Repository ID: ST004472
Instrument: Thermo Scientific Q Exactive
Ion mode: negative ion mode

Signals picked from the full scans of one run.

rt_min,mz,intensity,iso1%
4.46,73.029,6.3e5,-
4.46,404.134,2.0e5,-
4.47,98.967,1.5e5,-
4.48,72.943,7.4e5,-
4.48,146.024,7.0e5,-
4.48,115.040,2.4e5,-
4.48,70.946,8.8e5,-
4.48,101.024,7.5e5,-
4.48,119.017,7.1e5,-
4.48,71.013,4.9e5,-
4.48,78.918,4.0e5,-
4.48,106.041,1.6e5,-
4.49,179.038,4.5e5,-
4.49,87.045,2.9e5,-
4.49,889.291,1.2e5,-
4.50,135.045,2.5e5,-
4.51,71.013,4.8e5,-
4.52,119.017,6.7e5,-
4.52,126.905,5.2e5,-
4.53,161.009,1.6e5,-
4.53,87.972,1.2e5,-
4.54,89.024,5.3e5,-
4.54,119.017,6.7e5,-
4.54,978.268,1.8e5,46
4.55,152.035,1.3e5,-
4.56,401.153,4.1e5,-
4.58,405.914,5.3e5,-
4.58,89.024,4.9e5,-
4.58,71.013,4.8e5,-
4.59,101.024,6.2e5,-
4.59,143.107,3.1e5,-
4.59,96.969,2.8e5,-
4.59,135.045,2.5e5,-
4.60,406.436,5.3e5,27
4.61,105.989,1.3e5,-
4.61,403.152,1.2e5,-
4.62,405.898,5.9e5,-
4.63,85.999,7.3e5,-
4.64,135.045,2.8e5,-
4.65,406.421,5.2e5,-
